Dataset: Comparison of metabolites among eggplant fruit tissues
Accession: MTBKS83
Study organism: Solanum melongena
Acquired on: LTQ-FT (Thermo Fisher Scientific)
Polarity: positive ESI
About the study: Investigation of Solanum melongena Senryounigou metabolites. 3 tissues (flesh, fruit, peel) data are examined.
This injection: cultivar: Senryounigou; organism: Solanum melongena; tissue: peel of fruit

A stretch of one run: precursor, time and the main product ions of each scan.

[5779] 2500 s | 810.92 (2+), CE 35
strong (>30%): 680.13 736.64
medium (5-30%): 666.12 680.95 722.76 737.61 788.19 1164.59 1165.57 1221.65

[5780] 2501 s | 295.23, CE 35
strong (>30%): 277.18
medium (5-30%): 278.22

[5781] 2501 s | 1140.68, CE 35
strong (>30%): 1081.67 1082.67 1121.69
medium (5-30%): 1010.43 1083.70 1084.65 1122.64 1123.74
weak (<5%): 1111.66

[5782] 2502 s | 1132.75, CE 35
strong (>30%): 1101.41
medium (5-30%): 665.35

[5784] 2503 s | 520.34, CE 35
strong (>30%): 184.15 502.36
medium (5-30%): 185.16 503.49

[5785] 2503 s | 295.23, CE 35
strong (>30%): 277.25
medium (5-30%): 278.26

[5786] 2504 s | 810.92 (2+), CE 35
strong (>30%): 666.14 680.12 736.35 737.10 788.11 1164.59
medium (5-30%): 681.02 722.61 1165.51 1222.55

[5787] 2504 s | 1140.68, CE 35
strong (>30%): 1081.60 1082.65 1121.63
medium (5-30%): 1010.54 1083.62 1084.62 1122.69 1123.70

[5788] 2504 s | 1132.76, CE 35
strong (>30%): 1101.52
medium (5-30%): 1100.87 1102.54

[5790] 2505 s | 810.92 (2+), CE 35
strong (>30%): 666.12 680.11 736.38 737.10
medium (5-30%): 681.10 722.58 788.19 1065.59 1164.57 1165.58

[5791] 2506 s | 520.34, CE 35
strong (>30%): 184.11 502.40
medium (5-30%): 503.46

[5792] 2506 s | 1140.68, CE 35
strong (>30%): 1081.65 1082.65 1121.64
medium (5-30%): 1010.55 1083.69 1084.69 1122.56 1123.68
weak (<5%): 1111.65

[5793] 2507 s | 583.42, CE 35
strong (>30%): 491.40 492.48
medium (5-30%): 221.19 399.36 425.32 477.42 565.44
weak (<5%): 400.41

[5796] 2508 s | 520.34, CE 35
strong (>30%): 184.08 502.41
medium (5-30%): 185.09 503.44

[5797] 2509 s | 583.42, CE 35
strong (>30%): 491.43
medium (5-30%): 221.11 385.35 399.27 425.35 492.50 565.45

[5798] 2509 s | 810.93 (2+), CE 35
strong (>30%): 680.13 722.67 736.37 737.10 1164.60
medium (5-30%): 666.07 680.97 788.05 1165.55 1221.67

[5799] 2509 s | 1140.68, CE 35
strong (>30%): 1081.64 1082.64 1121.63
medium (5-30%): 1010.50 1083.68 1084.59 1122.67 1123.69

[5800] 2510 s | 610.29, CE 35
strong (>30%): 397.30 398.31 448.29
medium (5-30%): 195.11 365.24 368.15 436.28 449.32 577.29 578.35

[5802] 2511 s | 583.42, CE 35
strong (>30%): 491.38 492.50
medium (5-30%): 221.27 364.26 399.25 425.37 565.39
weak (<5%): 385.28 477.37

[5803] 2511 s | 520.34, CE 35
strong (>30%): 184.04 502.38
medium (5-30%): 503.42

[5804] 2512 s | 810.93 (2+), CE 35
strong (>30%): 680.08 736.62
medium (5-30%): 666.08 681.04 722.69 737.66 788.07 793.77 1065.48 1164.55

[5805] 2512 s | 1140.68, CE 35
strong (>30%): 1081.67 1082.66 1121.72
medium (5-30%): 1083.67 1084.63 1122.64 1123.67

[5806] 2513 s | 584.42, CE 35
strong (>30%): 491.39 492.42
medium (5-30%): 221.16 425.34 565.40
weak (<5%): 364.25 377.29 385.26 399.43

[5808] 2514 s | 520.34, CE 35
strong (>30%): 184.17 502.40
medium (5-30%): 503.38

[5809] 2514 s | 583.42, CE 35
strong (>30%): 491.40
medium (5-30%): 221.13 399.37 425.37 492.50 565.43
weak (<5%): 209.19

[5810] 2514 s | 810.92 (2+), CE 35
strong (>30%): 679.80 680.63 736.69
medium (5-30%): 666.60 722.61 737.53 788.67 1164.51 1165.63 1221.62

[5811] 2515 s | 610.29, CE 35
strong (>30%): 397.19 448.23
medium (5-30%): 195.11 236.32 365.35 368.14 398.27 436.21 449.27 577.31

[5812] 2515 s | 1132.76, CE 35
strong (>30%): 1101.50
medium (5-30%): 1043.30

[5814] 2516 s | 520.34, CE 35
strong (>30%): 184.15 502.38
medium (5-30%): 503.34

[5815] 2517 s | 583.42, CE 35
strong (>30%): 491.41
medium (5-30%): 221.16 399.44 425.36 492.45 565.39
weak (<5%): 364.07 566.46
